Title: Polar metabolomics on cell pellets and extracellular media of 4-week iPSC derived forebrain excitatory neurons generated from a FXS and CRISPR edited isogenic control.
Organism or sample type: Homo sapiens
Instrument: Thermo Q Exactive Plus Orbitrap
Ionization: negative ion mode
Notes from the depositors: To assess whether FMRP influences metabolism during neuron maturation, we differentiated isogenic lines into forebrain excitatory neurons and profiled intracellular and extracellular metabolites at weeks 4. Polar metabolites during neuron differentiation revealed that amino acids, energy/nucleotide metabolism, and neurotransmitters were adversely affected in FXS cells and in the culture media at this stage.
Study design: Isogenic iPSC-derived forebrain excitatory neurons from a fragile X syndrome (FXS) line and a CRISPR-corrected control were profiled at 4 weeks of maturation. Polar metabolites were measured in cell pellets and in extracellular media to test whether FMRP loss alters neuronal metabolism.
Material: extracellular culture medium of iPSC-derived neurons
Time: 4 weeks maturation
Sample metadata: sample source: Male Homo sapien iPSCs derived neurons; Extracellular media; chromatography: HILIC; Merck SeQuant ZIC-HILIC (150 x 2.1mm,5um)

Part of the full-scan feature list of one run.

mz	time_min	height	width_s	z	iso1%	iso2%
123.066	1.17	1.2e5	29	-	-	-
84.044	1.17	1.2e5	54	-	-	-
158.054	1.27	1.7e5	28	-	-	-
251.105	1.27	1.4e5	22	-	-	-
119.048	1.27	1.2e5	17	-	-	-
111.055	1.29	7.7e5	121	-	-	-
183.067	1.29	4.7e5	23	-	-	-
158.046	1.29	4.7e5	23	-	-	-
202.073	1.29	4.5e5	55	-	-	-
117.020	1.29	3.8e5	16	-	-	-
96.008	1.29	3.7e5	89	-	-	-
135.067	1.29	3.3e5	71	-	-	-
188.094	1.29	2.5e5	28	-	-	-
169.051	1.29	2.5e5	33	-	-	-
199.062	1.29	2.3e5	17	-	-	-
151.062	1.29	1.9e5	55	-	-	-
176.057	1.29	1.9e5	29	-	-	-
177.041	1.29	1.7e5	38	-	-	-
180.077	1.29	1.7e5	36	-	-	-
149.035	1.29	1.6e5	39	-	-	-
97.003	1.29	1.5e5	55	-	-	-
187.073	1.29	1.5e5	22	-	-	-
100.003	1.29	1.5e5	60	-	-	-
96.044	1.29	1.3e5	87	-	-	-
207.088	1.29	1.1e5	28	-	-	-
181.051	1.29	1.1e5	12	-	-	-
178.073	1.29	1.0e5	29	-	-	-
180.041	1.29	9.6e4	60	-	-	-
195.067	1.29	8.7e4	28	-	-	-
114.018	1.32	8.3e5	94	-	-	-
121.040	1.32	8.3e5	116	-	-	-
146.071	1.32	8.2e5	61	1	11	-
172.062	1.32	8.0e5	29	-	-	-
110.035	1.32	8.0e5	87	-	-	-
189.078	1.32	7.9e5	39	1	11	-
93.008	1.32	7.9e5	32	-	-	-
173.046	1.32	7.3e5	29	-	-	-
173.083	1.32	7.3e5	39	1	8	-
177.077	1.32	7.2e5	29	1	9	-
187.062	1.32	7.1e5	31	-	-	-
98.023	1.32	7.1e5	137	-	-	-
138.066	1.32	6.9e5	100	-	-	-
149.046	1.32	6.5e5	29	-	-	-
146.035	1.32	6.4e5	61	-	-	-
108.019	1.32	6.2e5	39	-	-	-
213.089	1.32	6.2e5	29	-	-	-
210.078	1.32	6.1e5	22	-	-	-
160.051	1.32	6.1e5	33	-	-	-
137.035	1.32	5.7e5	120	-	-	-
161.046	1.32	5.7e5	38	-	-	-
116.024	1.32	5.7e5	23	-	-	-
80.964	1.32	5.5e5	143	-	-	-
125.035	1.32	5.3e5	61	-	-	-
184.062	1.32	5.2e5	29	-	-	-
119.024	1.32	5.0e5	33	-	-	-
164.046	1.32	4.9e5	28	-	-	-
96.055	1.32	4.9e5	120	-	-	-
135.055	1.32	4.9e5	39	-	-	-
161.082	1.32	4.8e5	51	-	-	-
134.071	1.32	4.7e5	61	-	-	-
190.073	1.32	4.6e5	51	-	-	-
165.077	1.32	4.6e5	29	-	-	-
111.019	1.32	4.6e5	87	-	-	-
201.078	1.32	4.6e5	23	-	-	-
200.094	1.32	4.6e5	29	-	-	-
185.083	1.32	4.5e5	39	-	-	-
214.073	1.32	4.4e5	23	-	-	-
225.089	1.32	4.3e5	22	1	15	-
216.089	1.32	4.1e5	29	-	-	-
156.056	1.32	4.1e5	29	-	-	-
89.013	1.32	4.0e5	29	-	-	-
212.094	1.32	4.0e5	49	-	-	-
150.030	1.32	3.9e5	84	-	-	-
152.046	1.32	3.9e5	33	-	-	-
123.019	1.32	3.9e5	41	-	-	-
174.078	1.32	3.8e5	29	-	-	-
228.089	1.32	3.7e5	12	-	-	-
155.035	1.32	3.7e5	12	-	-	-
135.030	1.32	3.4e5	23	-	-	-
203.093	1.32	3.4e5	38	-	-	-
147.030	1.32	3.4e5	22	-	-	-
159.030	1.32	3.4e5	22	-	-	-
191.057	1.32	3.4e5	29	-	-	-
158.072	1.32	3.4e5	60	-	-	-
196.062	1.32	3.4e5	51	-	-	-
174.067	1.32	3.3e5	29	-	-	-
164.082	1.32	3.3e5	44	-	-	-
200.057	1.32	3.2e5	29	-	-	-
120.019	1.32	3.2e5	33	-	-	-
139.050	1.32	3.2e5	62	-	-	-
188.057	1.32	3.1e5	29	-	-	-
166.061	1.32	3.1e5	33	-	-	-
191.093	1.32	3.1e5	29	-	-	-
239.105	1.32	2.9e5	7	-	-	-
76.003	1.32	2.9e5	9	-	-	-
142.040	1.32	2.8e5	55	-	-	-
178.061	1.32	2.8e5	38	-	-	-
211.073	1.32	2.8e5	28	-	-	-
237.089	1.32	2.7e5	7	-	-	-
224.094	1.32	2.7e5	3	1	4	24
73.016	1.32	2.6e5	15	-	-	-
230.105	1.32	2.6e5	6	1	3	-
243.100	1.32	2.6e5	7	1	4	-
205.073	1.32	2.5e5	23	-	-	-
160.062	1.32	2.5e5	22	-	-	-
143.036	1.32	2.5e5	23	-	-	-
162.030	1.32	2.4e5	32	-	-	-
115.029	1.32	2.3e5	55	-	-	-
140.046	1.32	2.3e5	78	-	-	-
158.035	1.32	2.3e5	39	-	-	-
242.105	1.32	2.3e5	9	-	-	-
193.072	1.32	2.3e5	42	-	-	-
182.047	1.32	2.3e5	28	-	-	-
135.019	1.32	2.2e5	60	-	-	-
76.987	1.32	2.2e5	9	-	-	-
98.035	1.32	2.2e5	87	-	-	-
185.046	1.32	2.0e5	33	-	-	-
176.046	1.32	1.9e5	61	-	-	-
255.100	1.32	1.9e5	22	-	-	-
229.084	1.32	1.9e5	15	-	-	-
232.084	1.32	1.9e5	10	-	-	-
218.104	1.32	1.8e5	22	-	-	-
144.019	1.32	1.8e5	10	-	-	-
241.084	1.32	1.8e5	19	1	4	-
100.998	1.32	1.8e5	9	-	-	-
203.057	1.32	1.8e5	32	-	-	-
218.068	1.32	1.8e5	29	-	-	-
197.083	1.32	1.7e5	23	-	-	-
154.061	1.32	1.7e5	60	-	-	-
252.101	1.32	1.7e5	7	1	3	-
172.051	1.32	1.7e5	33	-	-	-
153.030	1.32	1.7e5	83	-	-	-
226.073	1.32	1.6e5	22	-	-	-
190.062	1.32	1.6e5	33	-	-	-
217.073	1.32	1.6e5	23	-	-	-
137.046	1.32	1.6e5	55	-	-	-
267.100	1.32	1.5e5	6	1	6	-
149.082	1.32	1.5e5	33	-	-	-
227.106	1.32	1.5e5	13	-	-	-
212.057	1.32	1.5e5	29	-	-	-
215.093	1.32	1.5e5	33	-	-	-
253.085	1.32	1.5e5	9	-	-	-
189.041	1.32	1.5e5	29	-	-	-
249.090	1.32	1.4e5	3	1	8	-
125.071	1.32	1.4e5	31	-	-	-
244.084	1.32	1.4e5	6	-	-	-
106.036	1.32	1.4e5	26	-	-	-
141.066	1.32	1.3e5	83	-	-	-
220.084	1.32	1.3e5	6	-	-	-
155.045	1.32	1.3e5	49	-	-	-
215.068	1.32	1.3e5	10	-	-	-
187.098	1.32	1.3e5	39	-	-	-
192.077	1.32	1.3e5	22	-	-	-
226.110	1.32	1.3e5	9	-	-	-
215.057	1.32	1.2e5	22	-	-	-
126.019	1.32	1.2e5	64	-	-	-
240.089	1.32	1.2e5	6	-	-	-
269.116	1.32	1.2e5	6	1	6	-
214.109	1.32	1.2e5	31	-	-	-
266.116	1.32	1.2e5	21	-	-	-
152.082	1.32	1.1e5	77	-	-	-
246.100	1.32	1.1e5	6	-	-	-
264.101	1.32	1.1e5	12	-	-	-
168.041	1.32	1.1e5	10	-	-	-
170.072	1.32	1.1e5	45	-	-	-
257.116	1.32	1.1e5	22	-	-	-
231.100	1.32	1.1e5	6	-	-	-
174.041	1.32	1.1e5	22	-	-	-
199.098	1.32	1.1e5	39	-	-	-
282.111	1.32	1.1e5	6	-	-	-
141.030	1.32	1.1e5	84	-	-	-
222.078	1.32	1.0e5	6	-	-	-
92.013	1.32	9.9e4	45	-	-	-
206.068	1.32	9.8e4	17	-	-	-
194.057	1.32	9.8e4	25	-	-	-
72.008	1.32	9.8e4	29	-	-	-
160.087	1.32	9.7e4	20	-	-	-
139.014	1.32	9.4e4	46	-	-	-
179.093	1.32	9.3e4	22	-	-	-
192.089	1.32	9.2e4	9	-	-	-
168.077	1.32	9.1e4	29	-	-	-
281.116	1.32	9.0e4	9	-	-	-
188.046	1.32	8.9e4	6	-	-	-
259.095	1.32	8.9e4	6	-	-	-
278.116	1.32	8.9e4	10	-	-	-
227.069	1.32	8.8e4	17	-	-	-
226.085	1.32	8.8e4	6	-	-	-
238.085	1.32	8.8e4	9	-	-	-
268.096	1.32	8.7e4	11	-	-	-
72.992	1.32	8.7e4	45	-	-	-
107.037	1.37	1.4e5	7	-	-	-
80.010	1.42	8.9e4	51	-	-	-
122.966	1.44	8.4e4	74	-	-	-
117.020	1.46	2.0e5	26	-	-	-
106.044	1.46	1.1e5	15	-	-	-
194.905	1.51	1.2e5	39	-	-	-
154.946	1.61	1.1e5	90	-	-	-
206.046	1.63	9.1e4	47	-	-	-
121.029	1.68	3.5e5	29	-	-	-
106.044	1.80	1.1e5	13	-	-	-
297.153	1.90	6.0e5	10	1	15	3
94.003	1.90	3.6e5	12	-	-	-
104.024	1.90	2.4e5	12	-	-	-
115.014	1.90	2.2e5	12	-	-	-
84.019	1.90	1.3e5	10	-	-	-
132.029	1.90	1.2e5	9	-	-	-
139.061	1.90	1.0e5	9	-	-	-
279.164	1.90	9.2e4	9	-	-	-
253.217	1.97	6.2e5	9	1	15	-
249.186	1.97	2.9e5	7	1	15	-
248.080	1.97	2.5e5	11	-	-	-
449.152	1.97	1.8e5	6	1	19	-
268.069	1.97	1.4e5	7	-	-	-
313.079	1.98	1.1e5	12	-	-	-
223.170	2.00	4.1e5	9	1	14	-
252.073	2.00	3.3e5	6	-	-	-
229.054	2.00	2.3e5	7	1	7	-
530.104	2.00	1.1e5	3	-	-	-
374.245	2.00	6.7e5	7	1	23	-
236.096	2.00	6.6e5	7	1	9	9
353.050	2.00	1.5e5	6	1	20	-
295.228	2.00	9.0e4	7	-	-	-
213.186	2.02	2.4e5	10	-	-	-
232.084	2.02	1.4e5	6	-	-	-
83.032	2.02	1.2e5	22	-	-	-
223.074	2.02	1.1e5	14	-	-	-
170.072	2.02	9.2e4	9	-	-	-
568.056	2.03	1.6e5	6	-	-	-
197.154	2.05	5.0e5	9	-	-	-
269.140	2.05	3.7e5	8	-	-	-
269.212	2.05	2.0e5	13	-	-	-
271.228	2.05	1.6e5	7	-	-	-
267.197	2.05	1.2e5	10	-	-	-
135.011	2.05	9.3e4	42	-	-	-
265.108	2.05	4.4e5	7	-	-	-
239.060	2.05	2.5e5	14	-	-	-
468.212	2.05	1.8e5	4	-	-	-
223.028	2.05	1.4e5	16	-	-	-
420.069	2.07	3.6e5	20	-	-	-
367.064	2.07	2.1e5	10	-	-	-
213.149	2.07	2.0e5	6	-	-	-
233.155	2.07	8.6e4	6	-	-	-
468.467	2.07	3.4e5	4	-	-	-
468.195	2.09	8.2e5	8	-	-	-
468.025	2.09	6.7e5	7	-	-	-
78.955	2.09	4.5e5	13	-	-	-
185.154	2.09	2.8e5	13	-	-	-
211.134	2.09	2.3e5	8	-	-	-
241.181	2.09	2.2e5	10	-	-	-
84.027	2.09	2.1e5	87	-	-	-
243.197	2.09	1.2e5	5	-	-	-
467.797	2.10	6.8e5	6	-	-	-
169.123	2.12	4.3e5	10	-	-	-
78.956	2.12	4.0e5	11	-	-	-
104.254	2.12	3.9e5	10	-	-	-
117.284	2.12	2.9e5	10	-	-	-
482.109	2.12	2.7e5	6	-	-	-
104.141	2.12	2.7e5	10	-	-	-
255.100	2.12	1.6e5	10	-	-	-
242.105	2.12	1.5e5	7	-	-	-
104.365	2.12	1.1e5	7	-	-	-
500.118	2.12	6.7e5	7	-	-	-
87.042	2.14	5.5e5	10	-	-	-
490.111	2.14	2.3e5	14	-	-	-
142.040	2.14	2.2e5	20	-	-	-
176.082	2.14	2.1e5	8	-	-	-
263.033	2.14	2.0e5	6	-	-	-
469.459	2.14	2.0e5	7	-	-	-
188.111	2.14	2.0e5	7	-	-	-
162.030	2.14	1.9e5	8	-	-	-
97.044	2.14	1.8e5	13	-	-	-
176.046	2.14	1.7e5	29	-	-	-
236.078	2.14	1.6e5	6	-	-	-
243.100	2.14	1.4e5	10	-	-	-
123.030	2.14	1.4e5	6	-	-	-
253.144	2.14	2.1e5	10	-	-	-
226.109	2.14	8.7e4	14	-	-	-
111.019	2.16	5.8e5	33	-	-	-
87.041	2.16	5.8e5	10	-	-	-
467.811	2.16	5.2e5	3	-	-	-
76.003	2.16	4.3e5	6	-	-	-
117.019	2.16	4.3e5	7	-	-	-
127.050	2.16	3.4e5	120	-	-	-
162.078	2.16	3.3e5	27	-	-	-
151.050	2.16	2.8e5	30	-	-	-
187.133	2.16	2.6e5	6	-	-	-
147.030	2.16	2.4e5	6	-	-	-
92.032	2.16	2.0e5	19	-	-	-
132.039	2.16	1.9e5	7	-	-	-
213.149	2.16	1.6e5	7	-	-	-
187.073	2.16	1.5e5	19	-	-	-
224.094	2.16	1.4e5	7	-	-	-
187.098	2.16	1.2e5	24	-	-	-
552.113	2.17	5.1e5	18	-	-	-
679.219	2.17	1.2e5	4	-	-	-
205.092	2.19	2.2e5	16	-	-	-
215.165	2.19	1.0e5	7	-	-	-
454.115	2.19	2.7e5	7	-	-	-
165.040	2.21	4.6e5	13	-	-	-
137.071	2.21	1.8e5	26	-	-	-
221.082	2.21	1.6e5	7	-	-	-
149.035	2.21	1.5e5	24	-	-	-
232.084	2.21	1.3e5	16	-	-	-
248.080	2.21	1.3e5	3	-	-	-
126.019	2.21	1.2e5	20	-	-	-
230.068	2.21	1.1e5	4	-	-	-
107.060	2.21	9.7e4	14	-	-	-
269.249	2.21	9.3e4	194	-	-	-
155.107	2.23	1.3e5	11	-	-	-
336.132	2.24	8.7e4	10	-	-	-
212.075	2.26	1.2e5	99	-	-	-
568.056	2.26	1.5e5	13	1	28	-
252.100	2.26	1.1e5	11	-	-	-
240.089	2.26	8.5e4	15	-	-	-
215.009	2.28	9.9e4	92	-	-	-
244.084	2.28	8.8e4	14	-	-	-
94.003	2.30	4.7e5	11	-	-	-
76.003	2.30	3.3e5	11	-	-	-
135.030	2.30	3.2e5	30	-	-	-
104.024	2.30	3.0e5	10	-	-	-
117.019	2.30	2.8e5	6	-	-	-
188.057	2.30	2.8e5	21	-	-	-
141.091	2.30	2.6e5	13	-	-	-
76.987	2.30	2.4e5	19	-	-	-
174.078	2.30	2.3e5	21	-	-	-
160.062	2.30	2.3e5	23	-	-	-
179.057	2.30	2.3e5	11	-	-	-
143.070	2.30	2.1e5	23	-	-	-
178.061	2.30	2.0e5	23	-	-	-
200.057	2.30	1.9e5	21	-	-	-
135.019	2.30	1.9e5	30	-	-	-
115.014	2.30	1.8e5	19	-	-	-
97.003	2.30	1.7e5	11	-	-	-
177.041	2.30	1.7e5	20	-	-	-
100.003	2.30	1.7e5	20	-	-	-
188.093	2.30	1.6e5	21	-	-	-
203.057	2.30	1.6e5	26	-	-	-
79.029	2.30	1.6e5	11	-	-	-
100.998	2.30	1.5e5	20	-	-	-
153.030	2.30	1.5e5	27	-	-	-
94.040	2.30	1.4e5	19	-	-	-
154.061	2.30	1.4e5	20	-	-	-
117.045	2.30	1.4e5	23	-	-	-
126.030	2.30	1.3e5	10	-	-	-
149.082	2.30	1.2e5	11	-	-	-
141.030	2.30	1.2e5	19	-	-	-
118.004	2.30	1.1e5	10	-	-	-
201.089	2.30	1.1e5	14	-	-	-
158.054	2.30	1.1e5	21	-	-	-
251.105	2.30	1.1e5	16	-	-	-
85.003	2.30	1.1e5	10	-	-	-
168.041	2.30	1.0e5	10	-	-	-
219.088	2.30	1.0e5	19	-	-	-
351.034	2.30	9.9e4	10	-	-	-
153.066	2.30	9.4e4	23	-	-	-
149.071	2.30	9.2e4	20	-	-	-
139.014	2.30	9.1e4	10	-	-	-
216.052	2.30	8.8e4	13	-	-	-
168.077	2.30	8.5e4	10	-	-	-
199.062	2.33	1.6e5	24	-	-	-
137.046	2.33	1.5e5	17	-	-	-
440.098	2.33	1.5e5	7	1	14	-
93.044	2.33	1.3e5	24	-	-	-
185.118	2.33	1.1e5	21	-	-	-
108.032	2.33	1.1e5	19	-	-	-
124.014	2.33	9.1e4	10	-	-	-
85.039	2.33	8.8e4	9	-	-	-
151.070	2.33	8.5e4	7	-	-	-
242.176	2.35	4.0e5	7	1	16	-
159.102	2.35	3.8e5	9	-	-	-
89.013	2.35	3.1e5	21	-	-	-
158.035	2.35	1.5e5	20	-	-	-
199.073	2.35	1.4e5	24	-	-	-
187.006	2.35	1.1e5	11	-	-	-
106.034	2.35	1.0e5	10	-	-	-
180.041	2.35	1.0e5	11	-	-	-
123.030	2.35	1.0e5	19	-	-	-
190.062	2.35	9.5e4	21	-	-	-
267.100	2.35	9.1e4	14	-	-	-
217.073	2.35	9.0e4	20	-	-	-
415.140	2.36	2.7e5	7	1	31	-
867.225	2.38	6.7e5	7	1	32	-
214.073	2.38	2.9e5	31	-	-	-
212.094	2.38	2.4e5	20	-	-	-
117.019	2.38	1.9e5	7	-	-	-
205.073	2.38	1.9e5	30	-	-	-
211.073	2.38	1.7e5	27	-	-	-
95.060	2.38	1.3e5	20	-	-	-
185.046	2.38	1.3e5	21	-	-	-
218.104	2.38	1.3e5	20	-	-	-
135.038	2.38	1.1e5	23	-	-	-
170.046	2.38	1.1e5	23	-	-	-
354.142	2.38	1.0e5	9	-	-	-
126.055	2.38	9.7e4	14	-	-	-
155.045	2.38	9.6e4	24	-	-	-
83.012	2.38	9.4e4	76	-	-	-
152.082	2.38	9.2e4	13	-	-	-
129.091	2.40	5.9e5	11	-	-	-
119.024	2.40	3.4e5	26	-	-	-
185.027	2.40	1.9e5	10	-	-	-
